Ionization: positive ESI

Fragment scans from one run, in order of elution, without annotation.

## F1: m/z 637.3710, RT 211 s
peaks = {89.0587: 100, 133.0826: 81, 177.1105: 49, 184.0718: 27, 210.1179: 48, 221.1426: 43, 232.1286: 34, 254.1424: 30, 265.1693: 28, 637.3629: 48}

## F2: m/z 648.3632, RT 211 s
peaks = {89.0598: 6, 133.0876: 8, 144.0726: 6, 166.0903: 4, 177.1113: 5, 276.1537: 5, 645.3463: 10, 645.8826: 16, 646.3828: 13, 648.3619: 100}

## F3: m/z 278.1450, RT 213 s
peaks = {105.0720: 11, 109.1006: 16, 155.1080: 100, 167.0712: 11, 185.0794: 21, 201.0959: 22, 210.1042: 18, 211.0641: 18, 229.0790: 38, 247.0849: 44}

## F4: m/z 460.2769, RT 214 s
peaks = {89.0595: 73, 133.0851: 100, 144.0753: 28, 155.0998: 17, 166.0901: 35, 173.0963: 28, 175.0865: 12, 177.1099: 37, 188.1036: 47, 217.1224: 27}

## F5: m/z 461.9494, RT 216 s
peaks = {87.0449: 23, 89.0599: 80, 124.0788: 23, 133.0847: 100, 155.0985: 54, 166.0890: 17, 177.1122: 37, 188.1030: 13, 459.2555: 13, 460.2379: 14}

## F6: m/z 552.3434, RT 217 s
peaks = {87.0458: 23, 89.0601: 100, 124.0802: 25, 133.0840: 84, 155.0983: 27, 177.1101: 92, 199.1247: 44, 243.1532: 23, 549.3006: 33, 550.2946: 22}

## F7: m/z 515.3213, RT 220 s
peaks = {89.0600: 80, 102.0675: 22, 133.0864: 61, 166.0910: 24, 177.1115: 100, 191.1267: 17, 228.1461: 16, 512.2866: 24, 513.2814: 32, 513.6152: 25}

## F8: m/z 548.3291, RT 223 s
peaks = {89.0586: 75, 133.0858: 100, 144.0772: 43, 166.0901: 75, 177.1107: 69, 188.1038: 46, 210.1158: 26, 232.1290: 59, 265.1458: 35, 283.1605: 36}

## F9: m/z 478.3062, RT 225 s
peaks = {89.0588: 54, 133.0835: 87, 147.1029: 20, 177.1137: 37, 184.1212: 28, 206.1302: 15, 228.1445: 12, 251.1630: 100, 475.2557: 31, 475.7682: 22}

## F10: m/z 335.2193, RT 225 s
peaks = {159.1218: 6, 195.1219: 5, 255.0912: 9, 277.1768: 31, 278.1761: 8, 286.1525: 10, 315.1934: 6, 333.1737: 16, 333.2108: 14, 335.2217: 100}

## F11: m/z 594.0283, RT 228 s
peaks = {87.0459: 24, 89.0581: 83, 102.0670: 33, 124.0792: 47, 133.0840: 100, 155.0967: 49, 177.1122: 78, 199.1287: 46, 221.1363: 30, 591.3178: 41}

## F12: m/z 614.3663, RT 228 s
peaks = {133.0857: 56, 144.0782: 37, 166.0910: 47, 177.1126: 42, 195.1077: 28, 210.1151: 36, 610.8443: 41, 611.3418: 100, 611.8371: 30, 612.3455: 28}

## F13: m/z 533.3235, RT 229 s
peaks = {133.0861: 100, 134.0882: 28, 151.0837: 28, 165.0928: 29, 217.1267: 30, 305.1667: 23, 307.1526: 22, 477.2494: 29, 530.2839: 29, 531.2925: 25}

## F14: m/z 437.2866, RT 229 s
peaks = {97.0661: 6, 151.0775: 3, 196.0912: 3, 276.1574: 4, 293.1358: 4, 419.2670: 5, 422.1881: 4, 435.2335: 38, 435.2719: 42, 437.2849: 100}

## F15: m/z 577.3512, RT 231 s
peaks = {89.0605: 43, 131.0675: 33, 133.0833: 61, 177.1069: 34, 217.1237: 45, 235.1486: 32, 245.1498: 33, 561.3014: 32, 574.3051: 45, 575.3073: 100}

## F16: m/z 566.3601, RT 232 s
peaks = {89.0605: 58, 133.0853: 100, 155.0978: 15, 177.1136: 26, 206.1320: 21, 250.1549: 14, 563.3027: 40, 563.3444: 36, 564.3206: 30, 564.3521: 28}

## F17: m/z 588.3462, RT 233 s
peaks = {89.0580: 16, 133.0847: 29, 177.1129: 10, 184.1196: 9, 206.1336: 10, 228.1386: 8, 585.8228: 11, 586.0449: 8, 586.3760: 12, 588.3400: 100}

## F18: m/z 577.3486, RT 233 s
peaks = {89.0585: 37, 133.0898: 63, 175.1129: 34, 177.1095: 50, 188.1042: 51, 253.1595: 35, 335.1886: 34, 574.3207: 42, 575.2814: 51, 575.3114: 100}

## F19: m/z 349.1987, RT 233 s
peaks = {124.0383: 3, 125.0943: 3, 135.0795: 3, 149.0991: 3, 207.0977: 3, 251.1179: 5, 285.1259: 3, 331.1904: 3, 347.1875: 9, 349.2002: 100}

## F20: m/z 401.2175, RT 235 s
peaks = {133.0855: 9, 195.0978: 8, 210.1143: 8, 232.1039: 8, 235.1431: 9, 269.1438: 9, 303.2007: 14, 399.1727: 10, 399.3081: 13, 401.2184: 100}

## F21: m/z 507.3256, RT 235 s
peaks = {89.0599: 74, 133.0838: 100, 144.0755: 39, 177.1143: 40, 188.1035: 39, 235.1505: 34, 298.1648: 33, 504.2890: 78, 505.2495: 51, 505.2909: 81}

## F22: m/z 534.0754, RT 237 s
peaks = {89.0605: 91, 124.0803: 32, 133.0863: 100, 146.0906: 24, 155.0980: 40, 177.1125: 32, 221.1363: 26, 417.2189: 25, 531.2499: 26, 531.2872: 26}

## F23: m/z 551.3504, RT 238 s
peaks = {89.0585: 86, 124.0793: 29, 133.0847: 65, 133.1025: 21, 177.1119: 67, 188.1006: 25, 235.1528: 21, 435.2344: 22, 548.3251: 25, 549.2996: 100}

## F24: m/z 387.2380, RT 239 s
peaks = {83.0851: 46, 89.0598: 42, 97.1012: 49, 107.0842: 47, 125.0939: 100, 150.0614: 47, 153.0903: 54, 189.1078: 43, 353.1993: 52, 385.2930: 48}

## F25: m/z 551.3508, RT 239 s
peaks = {89.0583: 29, 133.0846: 68, 177.1112: 44, 199.1307: 20, 221.1372: 19, 263.1153: 17, 548.3104: 31, 549.2655: 54, 549.3016: 100, 549.4550: 17}

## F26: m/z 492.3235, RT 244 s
peaks = {121.1009: 36, 125.0605: 38, 133.0852: 49, 151.0900: 42, 177.1106: 55, 255.1433: 38, 489.2535: 61, 489.3036: 100, 490.2425: 44, 490.2884: 68}

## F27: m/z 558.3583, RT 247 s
peaks = {133.0849: 95, 146.0963: 46, 207.1344: 56, 227.1662: 41, 232.1227: 44, 505.2990: 45, 505.3629: 43, 555.2797: 56, 555.3180: 100, 556.2837: 41}

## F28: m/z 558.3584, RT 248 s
peaks = {80.0551: 18, 87.0440: 27, 89.0614: 89, 102.0667: 20, 115.0718: 25, 133.0863: 100, 155.0992: 37, 177.1113: 23, 199.1271: 18, 555.3192: 26}

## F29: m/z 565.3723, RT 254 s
peaks = {133.0847: 20, 165.0927: 10, 191.1399: 9, 251.1276: 10, 277.1474: 12, 347.1847: 11, 349.1841: 14, 562.3376: 18, 563.3541: 100, 565.3690: 90}

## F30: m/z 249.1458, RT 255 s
peaks = {90.0522: 8, 135.0732: 9, 137.0565: 15, 156.9826: 6, 175.1161: 6, 197.1002: 8, 219.1079: 7, 233.1504: 6, 241.1057: 6, 249.1451: 100}

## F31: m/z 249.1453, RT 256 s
peaks = {83.0455: 5, 123.0797: 5, 151.1486: 7, 175.1008: 6, 199.0513: 7, 205.0921: 6, 215.1425: 10, 219.0157: 7, 219.0885: 6, 249.1454: 100}

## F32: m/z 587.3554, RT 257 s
peaks = {89.0604: 11, 115.0740: 14, 133.0863: 23, 143.1063: 10, 177.1144: 15, 243.1494: 16, 317.1868: 11, 584.3417: 20, 585.3304: 10, 587.3509: 100}

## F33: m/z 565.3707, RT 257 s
peaks = {80.0545: 9, 89.0589: 11, 133.0833: 27, 184.0726: 8, 191.1288: 11, 293.1707: 19, 535.2962: 10, 562.3494: 17, 563.3480: 100, 565.3696: 69}

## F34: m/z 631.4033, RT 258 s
peaks = {133.0836: 50, 147.1014: 61, 167.0674: 57, 175.1002: 52, 177.1145: 70, 387.2024: 78, 627.8602: 77, 628.3846: 59, 629.3317: 100, 629.3941: 48}

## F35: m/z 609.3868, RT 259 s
peaks = {117.0918: 27, 124.0830: 29, 133.0834: 44, 184.0825: 26, 545.3115: 35, 606.3046: 38, 606.3491: 32, 606.4139: 26, 607.2694: 41, 607.3405: 100}

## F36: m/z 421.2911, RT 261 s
peaks = {133.0913: 10, 182.1230: 8, 263.1619: 10, 361.2317: 11, 379.1739: 9, 403.2837: 10, 419.1995: 19, 419.2375: 100, 419.2763: 69, 421.2929: 92}

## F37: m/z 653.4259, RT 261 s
peaks = {89.0582: 32, 115.0771: 29, 133.0844: 39, 233.0780: 29, 262.1489: 33, 355.2057: 29, 650.3828: 45, 650.8805: 45, 651.2922: 53, 651.3746: 100}

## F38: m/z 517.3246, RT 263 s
peaks = {80.0549: 45, 131.0840: 32, 168.1005: 40, 227.1299: 34, 245.1107: 34, 377.1784: 32, 499.3020: 33, 501.3136: 35, 514.6271: 35, 515.2975: 100}

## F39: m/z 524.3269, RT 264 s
peaks = {89.0569: 16, 133.0858: 17, 135.1186: 16, 173.0794: 20, 500.2663: 22, 521.2760: 29, 521.3463: 100, 521.8138: 26, 522.3033: 21, 522.3512: 51}

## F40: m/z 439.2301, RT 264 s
peaks = {89.0679: 8, 177.1174: 10, 189.0574: 9, 211.1217: 8, 241.0767: 9, 436.2767: 14, 437.2040: 13, 437.2411: 22, 437.2802: 12, 439.2297: 100}

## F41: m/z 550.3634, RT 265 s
peaks = {115.0745: 24, 184.0705: 20, 189.0949: 20, 191.1039: 30, 207.0978: 20, 349.1965: 33, 547.3004: 38, 547.3618: 100, 548.2909: 28, 548.3615: 42}

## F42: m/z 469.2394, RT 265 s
peaks = {99.0454: 12, 123.0767: 13, 131.0829: 12, 146.0953: 10, 193.1236: 12, 229.0497: 10, 413.2195: 12, 467.2592: 13, 467.2981: 10, 469.2423: 100}

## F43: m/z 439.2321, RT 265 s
peaks = {123.0858: 7, 149.0971: 8, 157.1224: 8, 237.0821: 8, 294.1174: 8, 391.2089: 7, 418.2654: 7, 436.2830: 15, 437.2847: 19, 439.2296: 100}

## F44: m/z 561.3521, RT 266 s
peaks = {89.0586: 51, 109.1025: 46, 125.0937: 39, 133.0846: 34, 143.1087: 32, 265.1603: 31, 332.1338: 29, 445.2575: 32, 558.6512: 30, 559.3203: 100}

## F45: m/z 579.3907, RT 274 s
peaks = {89.0589: 18, 133.0872: 11, 146.0928: 11, 221.1363: 13, 295.1935: 12, 438.2596: 11, 463.2658: 15, 503.2969: 13, 576.3246: 18, 577.3362: 100}

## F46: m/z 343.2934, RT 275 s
peaks = {83.0481: 12, 139.0948: 9, 189.1584: 10, 195.0620: 12, 209.2171: 10, 240.2305: 100, 241.2305: 24, 341.2333: 11, 341.3221: 15, 343.2923: 15}

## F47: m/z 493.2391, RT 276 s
peaks = {89.0570: 9, 127.0701: 5, 166.0893: 6, 173.1136: 6, 401.1545: 6, 487.9509: 6, 490.2878: 5, 491.2170: 8, 491.2929: 33, 493.2452: 100}

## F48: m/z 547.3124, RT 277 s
peaks = {115.0739: 30, 177.1144: 32, 213.1124: 38, 227.1283: 30, 341.1914: 35, 359.2043: 40, 373.2275: 44, 511.2945: 40, 529.3029: 46, 545.3415: 100}

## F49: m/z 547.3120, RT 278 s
peaks = {125.0930: 29, 245.1376: 65, 341.2015: 34, 359.2342: 31, 387.2313: 46, 431.1968: 27, 449.2492: 35, 486.3119: 28, 529.3026: 39, 545.3419: 100}

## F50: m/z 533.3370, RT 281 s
peaks = {89.0602: 40, 133.0863: 49, 177.1139: 43, 184.0677: 47, 345.2255: 38, 373.2213: 91, 515.3210: 51, 518.3183: 50, 531.2913: 100, 531.3484: 55}

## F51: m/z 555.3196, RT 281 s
peaks = {89.0567: 7, 133.0840: 18, 143.1024: 14, 369.2416: 6, 395.2003: 16, 521.3359: 7, 537.3388: 8, 552.3265: 12, 553.3050: 12, 555.3154: 100}

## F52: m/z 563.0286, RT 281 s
peaks = {133.0827: 26, 151.1158: 12, 177.1119: 22, 181.0886: 11, 345.2076: 11, 377.2308: 19, 421.2533: 13, 503.2916: 11, 560.3290: 19, 561.3431: 100}

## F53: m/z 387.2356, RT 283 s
peaks = {89.0590: 4, 107.0833: 5, 151.1104: 5, 157.0812: 4, 186.0003: 4, 324.2216: 4, 325.1972: 4, 334.1657: 4, 379.1823: 5, 387.2347: 100}

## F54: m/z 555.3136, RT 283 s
peaks = {89.0601: 36, 124.0811: 17, 143.1036: 22, 184.0747: 18, 227.1269: 15, 503.3309: 17, 539.3235: 16, 553.2620: 19, 553.3167: 29, 555.3162: 100}

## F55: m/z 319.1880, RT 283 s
peaks = {121.1028: 8, 125.0951: 8, 126.0315: 8, 175.1004: 8, 199.1478: 8, 212.0888: 7, 242.1196: 7, 301.1867: 7, 317.2090: 16, 319.1878: 100}

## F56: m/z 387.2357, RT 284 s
peaks = {115.0855: 15, 129.0916: 8, 201.0865: 10, 271.0993: 10, 284.2170: 8, 290.1119: 8, 295.1473: 9, 367.3169: 10, 385.2324: 9, 387.2380: 100}

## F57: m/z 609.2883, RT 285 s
peaks = {89.0583: 12, 117.0910: 9, 133.0891: 14, 177.1134: 19, 228.1392: 10, 421.1895: 9, 423.1948: 10, 607.3184: 13, 607.3779: 17, 609.2908: 100}

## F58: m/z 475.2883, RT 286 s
peaks = {160.1147: 7, 180.1162: 6, 316.2766: 7, 327.1823: 6, 340.1963: 6, 455.2885: 7, 459.2713: 7, 473.2504: 13, 473.2824: 7, 475.2848: 100}

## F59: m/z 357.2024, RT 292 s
peaks = {81.0699: 16, 108.0904: 9, 119.0829: 11, 124.0798: 9, 195.1377: 12, 253.0768: 16, 279.1286: 11, 355.2544: 13, 355.2805: 12, 357.2075: 100}

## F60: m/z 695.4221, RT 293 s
peaks = {87.0411: 12, 144.0776: 12, 291.1688: 12, 493.2704: 12, 692.0846: 17, 692.3976: 16, 692.7535: 12, 693.3887: 21, 693.4081: 18, 695.4222: 100}

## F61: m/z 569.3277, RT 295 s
peaks = {89.0609: 12, 133.0882: 20, 155.1066: 12, 177.1116: 10, 227.1262: 14, 397.2274: 11, 566.3768: 13, 567.3023: 17, 567.3518: 17, 569.3314: 100}

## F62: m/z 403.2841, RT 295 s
peaks = {171.1386: 22, 225.1945: 7, 345.2315: 12, 360.8976: 9, 383.2135: 8, 384.0684: 10, 388.3550: 8, 401.2364: 12, 401.2624: 18, 403.2805: 100}

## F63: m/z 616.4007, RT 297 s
peaks = {89.0595: 44, 133.0850: 100, 173.1193: 25, 228.9111: 32, 243.9393: 28, 247.9334: 29, 269.9330: 28, 393.9706: 26, 540.0066: 30, 613.2958: 26}

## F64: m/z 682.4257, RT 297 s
peaks = {89.0582: 28, 133.0848: 49, 197.1214: 19, 231.1660: 20, 250.1435: 26, 679.3427: 28, 679.4043: 25, 679.4563: 100, 680.4597: 58, 680.5158: 20}

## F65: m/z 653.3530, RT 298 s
peaks = {89.0609: 40, 113.0578: 18, 131.0491: 17, 133.0869: 33, 173.1005: 22, 177.1102: 29, 371.2244: 26, 650.7231: 18, 651.3749: 55, 653.3477: 100}

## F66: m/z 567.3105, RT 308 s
peaks = {87.0414: 14, 89.0591: 23, 95.0829: 10, 133.0847: 18, 168.1100: 10, 251.1434: 9, 564.3604: 24, 565.3322: 29, 565.3759: 23, 567.3135: 100}

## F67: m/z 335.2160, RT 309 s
peaks = {137.1072: 7, 145.1053: 7, 178.0828: 9, 219.0890: 13, 291.0613: 8, 299.0773: 15, 316.1570: 8, 333.1684: 9, 333.1978: 11, 335.2199: 100}

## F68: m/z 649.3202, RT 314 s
peaks = {89.0586: 22, 133.0852: 29, 173.0937: 11, 177.1117: 11, 461.2187: 12, 595.3231: 10, 647.3360: 12, 647.3926: 26, 647.7233: 18, 649.3179: 100}

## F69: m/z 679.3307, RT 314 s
peaks = {89.0576: 33, 101.0590: 21, 115.0759: 17, 133.0831: 49, 676.3757: 17, 676.4238: 21, 676.7500: 18, 677.3873: 28, 677.4346: 29, 679.3363: 100}

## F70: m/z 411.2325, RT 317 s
peaks = {95.0867: 7, 119.0821: 9, 127.1101: 7, 157.1002: 7, 177.1698: 6, 211.0893: 7, 335.1879: 6, 409.2642: 8, 409.3030: 9, 411.2347: 100}

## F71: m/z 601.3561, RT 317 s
peaks = {133.0850: 87, 151.1139: 41, 155.0996: 48, 177.1080: 53, 245.1385: 42, 295.1843: 44, 415.2319: 42, 567.3557: 41, 583.3563: 68, 599.3597: 100}

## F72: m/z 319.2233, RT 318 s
peaks = {149.1330: 8, 189.1158: 6, 195.1076: 8, 272.2133: 7, 273.1932: 7, 281.2517: 6, 301.3024: 7, 317.1788: 9, 317.2147: 27, 319.2242: 100}

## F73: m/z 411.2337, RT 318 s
peaks = {97.0631: 12, 105.0673: 12, 127.0779: 14, 175.1158: 10, 260.1385: 12, 267.2001: 12, 334.6598: 12, 381.1806: 15, 395.2930: 14, 411.2328: 100}

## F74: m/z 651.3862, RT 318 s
peaks = {89.0586: 44, 115.0700: 15, 173.1169: 17, 335.2250: 22, 463.2837: 14, 648.4114: 19, 649.3189: 30, 649.3878: 31, 649.4407: 27, 651.3865: 100}

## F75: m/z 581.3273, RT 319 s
peaks = {113.0632: 6, 125.0943: 6, 133.0843: 12, 189.1152: 6, 221.1375: 7, 231.1578: 6, 287.1684: 7, 421.2042: 6, 579.3447: 21, 581.3309: 100}

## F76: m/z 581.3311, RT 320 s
peaks = {133.0849: 17, 177.1116: 10, 191.1271: 10, 274.8175: 7, 387.1573: 6, 410.2216: 6, 578.3466: 8, 579.3232: 15, 579.3523: 19, 581.3259: 100}

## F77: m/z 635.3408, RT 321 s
peaks = {89.0581: 9, 133.0866: 9, 177.1077: 7, 221.1364: 7, 249.1104: 11, 317.2070: 15, 319.2224: 13, 633.3548: 15, 633.4120: 7, 635.3405: 100}

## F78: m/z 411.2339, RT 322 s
peaks = {81.0703: 7, 113.0574: 12, 156.0574: 7, 157.0821: 8, 166.0866: 7, 235.1668: 8, 303.2542: 8, 351.1427: 8, 408.9173: 9, 411.2360: 100}

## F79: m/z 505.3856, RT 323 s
peaks = {149.1364: 5, 225.0986: 31, 281.2943: 7, 350.3179: 100, 351.3224: 21, 453.3275: 7, 471.3310: 6, 503.2949: 26, 503.3430: 25, 505.3809: 79}

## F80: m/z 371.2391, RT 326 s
peaks = {125.0906: 7, 181.1237: 7, 202.0693: 5, 229.0377: 5, 253.2381: 5, 293.1986: 7, 307.2965: 6, 311.1973: 6, 369.2657: 15, 371.2411: 100}

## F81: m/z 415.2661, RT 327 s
peaks = {149.1373: 2, 175.1174: 2, 177.1618: 2, 213.0996: 2, 239.1551: 2, 299.2695: 2, 322.2715: 2, 413.2545: 3, 413.2861: 7, 415.2658: 100}

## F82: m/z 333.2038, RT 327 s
peaks = {141.1259: 13, 152.0969: 12, 167.0038: 18, 186.0932: 14, 216.0623: 12, 239.1098: 12, 309.1925: 12, 313.1972: 17, 331.1889: 13, 333.2059: 100}

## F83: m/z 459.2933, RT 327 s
peaks = {181.0515: 3, 184.1123: 4, 188.1044: 3, 235.1288: 6, 253.1814: 3, 282.2711: 3, 347.6558: 3, 378.1532: 3, 457.3180: 14, 459.2948: 100}

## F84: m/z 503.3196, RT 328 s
peaks = {225.0965: 21, 328.1181: 4, 350.3175: 35, 351.3247: 9, 450.2904: 4, 453.3354: 8, 467.3265: 5, 501.3180: 17, 501.3636: 7, 503.3218: 100}

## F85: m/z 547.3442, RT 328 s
peaks = {133.0639: 3, 247.0862: 2, 429.2584: 2, 447.2713: 4, 498.2731: 3, 515.3298: 3, 544.3574: 3, 545.2834: 4, 545.3492: 28, 547.3492: 100}

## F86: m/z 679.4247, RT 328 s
peaks = {81.0681: 4, 89.0590: 6, 124.0856: 4, 133.0872: 5, 171.1013: 4, 177.1109: 5, 363.1994: 3, 676.6485: 5, 677.4065: 7, 679.4238: 100}

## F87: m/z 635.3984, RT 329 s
peaks = {89.0608: 5, 133.0856: 5, 135.1189: 4, 175.0983: 5, 193.1196: 4, 199.1743: 4, 597.3804: 4, 633.3279: 7, 633.3802: 5, 635.3988: 100}

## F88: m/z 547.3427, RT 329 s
peaks = {80.0560: 8, 89.0598: 10, 102.0676: 8, 177.1108: 6, 199.1764: 6, 429.2535: 6, 450.2975: 7, 544.3975: 9, 545.3485: 47, 547.3490: 100}

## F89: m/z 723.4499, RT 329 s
peaks = {87.0415: 5, 89.0591: 7, 177.1094: 9, 184.0734: 6, 199.1752: 7, 215.1383: 5, 720.4347: 8, 721.3572: 6, 721.4430: 12, 723.4479: 100}

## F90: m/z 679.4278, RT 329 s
peaks = {89.0585: 15, 153.0895: 7, 184.0705: 9, 229.1126: 6, 450.2178: 7, 646.4445: 6, 676.4107: 7, 676.4773: 6, 677.4145: 21, 679.4266: 100}

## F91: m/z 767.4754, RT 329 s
peaks = {133.0850: 5, 161.1121: 4, 173.1145: 8, 177.1120: 5, 189.1150: 5, 197.1082: 4, 461.2048: 4, 728.4012: 5, 765.4433: 12, 767.4738: 100}

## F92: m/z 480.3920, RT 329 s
peaks = {89.0604: 8, 199.1693: 23, 200.1007: 26, 240.2680: 12, 281.2960: 11, 350.3167: 53, 351.3116: 10, 478.2967: 7, 478.4117: 13, 480.3923: 100}

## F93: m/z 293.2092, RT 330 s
peaks = {81.0602: 8, 85.0633: 9, 93.0714: 8, 107.0770: 13, 121.0629: 9, 151.1141: 12, 167.1087: 8, 275.2531: 12, 291.1674: 15, 293.2117: 100}

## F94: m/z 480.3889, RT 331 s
peaks = {200.1029: 12, 240.2721: 7, 254.2054: 6, 282.3028: 7, 337.2747: 7, 350.3162: 77, 351.3188: 16, 369.3341: 8, 478.4112: 26, 480.3937: 100}

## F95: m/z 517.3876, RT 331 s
peaks = {131.0939: 14, 149.1027: 17, 249.1518: 15, 282.2758: 19, 387.2045: 15, 480.3620: 19, 514.3830: 15, 515.2876: 49, 515.3616: 100, 517.3855: 82}

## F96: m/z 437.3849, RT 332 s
peaks = {140.0885: 2, 147.1172: 2, 157.0973: 21, 158.0985: 4, 200.1418: 2, 391.1327: 3, 435.2658: 6, 435.3176: 12, 435.3712: 23, 437.3841: 100}

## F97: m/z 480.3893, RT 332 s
peaks = {199.1668: 5, 200.1008: 13, 240.2692: 8, 281.2979: 16, 350.3162: 57, 351.3211: 20, 477.3221: 6, 478.2876: 7, 478.4108: 20, 480.3900: 100}

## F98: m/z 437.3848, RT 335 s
peaks = {139.0870: 5, 155.0820: 6, 157.0975: 29, 158.0980: 3, 200.1425: 4, 325.3221: 11, 435.2719: 4, 435.3174: 8, 435.3727: 14, 437.3859: 100}

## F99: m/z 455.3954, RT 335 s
peaks = {95.0744: 7, 157.0983: 12, 166.1001: 8, 221.1400: 11, 232.1227: 9, 282.2787: 47, 283.2882: 16, 430.1981: 11, 437.3954: 7, 455.3922: 100}

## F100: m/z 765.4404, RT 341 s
peaks = {115.0753: 18, 125.1004: 11, 227.2000: 25, 245.1382: 13, 351.2150: 22, 610.3258: 14, 762.3998: 16, 762.4612: 17, 763.4089: 21, 765.4409: 100}

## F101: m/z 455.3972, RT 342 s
peaks = {109.0994: 9, 157.0969: 17, 174.1205: 26, 282.2790: 64, 327.2237: 7, 435.3068: 8, 453.2253: 10, 453.3285: 11, 453.3744: 16, 455.3940: 100}

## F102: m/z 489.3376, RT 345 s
peaks = {240.9803: 4, 365.1427: 12, 383.1556: 21, 384.1552: 7, 401.1673: 15, 419.1772: 9, 424.1783: 5, 442.1913: 4, 487.3434: 6, 489.3403: 100}

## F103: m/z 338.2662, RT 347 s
peaks = {97.1036: 14, 113.0711: 48, 130.0998: 32, 155.0392: 12, 155.1162: 20, 185.1214: 13, 213.1868: 12, 319.2675: 13, 321.2814: 17, 338.2697: 100}

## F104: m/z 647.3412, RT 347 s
peaks = {89.0554: 16, 249.1119: 17, 253.1588: 21, 417.2217: 17, 643.8956: 26, 644.3776: 20, 644.4085: 16, 645.3854: 38, 645.4317: 58, 647.3375: 100}

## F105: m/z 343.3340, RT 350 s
peaks = {88.0748: 2, 282.2786: 100, 283.2808: 16, 284.2883: 6, 326.3090: 7, 327.2945: 3, 343.3328: 58}

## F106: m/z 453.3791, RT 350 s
peaks = {113.0702: 54, 161.1380: 10, 271.1498: 10, 282.2782: 17, 301.2241: 15, 326.3052: 10, 401.1650: 18, 451.3060: 11, 451.3615: 18, 453.3796: 100}

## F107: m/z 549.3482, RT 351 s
peaks = {123.0396: 10, 133.0802: 10, 169.0984: 12, 221.1160: 10, 232.1389: 9, 546.3072: 10, 546.3643: 22, 547.2637: 10, 547.3600: 100, 549.3505: 36}

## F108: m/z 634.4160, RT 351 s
peaks = {142.0869: 15, 154.0873: 22, 177.1117: 9, 454.3545: 100, 455.3555: 24, 472.3628: 26, 473.3538: 8, 616.4086: 10, 631.3438: 11, 631.4090: 12}

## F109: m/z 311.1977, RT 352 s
peaks = {81.0735: 13, 143.1051: 11, 145.1030: 11, 161.1357: 14, 191.0878: 11, 211.0615: 13, 245.0641: 13, 282.2977: 14, 309.1674: 21, 311.1971: 100}

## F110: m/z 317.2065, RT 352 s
peaks = {88.0730: 9, 95.0835: 13, 121.0994: 10, 196.1013: 12, 243.1528: 8, 247.1535: 9, 263.2405: 9, 273.2079: 10, 315.1925: 14, 317.2090: 100}

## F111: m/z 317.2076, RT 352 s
peaks = {107.0668: 5, 108.0556: 6, 131.0862: 9, 191.1435: 6, 227.0650: 6, 229.1951: 5, 255.2170: 11, 271.2078: 9, 315.1964: 8, 317.2104: 100}

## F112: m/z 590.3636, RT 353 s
peaks = {89.0562: 12, 133.0883: 17, 307.2642: 39, 308.2671: 11, 587.3458: 25, 587.3912: 13, 587.8862: 10, 588.3368: 13, 588.3962: 17, 590.3670: 100}

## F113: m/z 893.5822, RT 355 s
peaks = {307.2617: 1, 325.3206: 2, 326.3235: 1, 779.4808: 2, 780.4782: 1, 889.6277: 3, 890.5430: 1, 890.6305: 2, 891.4967: 1, 893.5808: 100}

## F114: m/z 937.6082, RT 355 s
peaks = {133.0872: 1, 307.2633: 2, 308.2632: 2, 325.3214: 3, 393.3171: 1, 639.3508: 1, 823.5165: 1, 933.6561: 2, 934.6654: 2, 937.6071: 100}

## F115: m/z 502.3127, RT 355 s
peaks = {125.0950: 6, 133.0818: 8, 224.1118: 9, 307.2626: 43, 397.1688: 10, 433.1974: 12, 456.2100: 7, 499.2999: 21, 499.7990: 12, 502.3090: 100}

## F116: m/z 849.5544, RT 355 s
peaks = {133.0840: 2, 307.2602: 1, 308.2660: 1, 325.3253: 2, 551.3052: 1, 735.4492: 2, 736.4591: 2, 845.6050: 1, 846.6404: 1, 849.5541: 100}

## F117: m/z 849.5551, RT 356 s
peaks = {307.2642: 1, 308.2631: 1, 325.3187: 3, 735.4431: 2, 845.6031: 3, 846.5402: 1, 846.5978: 2, 847.4828: 1, 847.5258: 1, 849.5554: 100}

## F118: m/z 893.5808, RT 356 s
peaks = {307.2643: 1, 308.2663: 1, 325.3219: 3, 393.3223: 1, 595.3241: 2, 779.4788: 2, 780.4729: 1, 889.6173: 3, 890.6118: 2, 893.5806: 100}
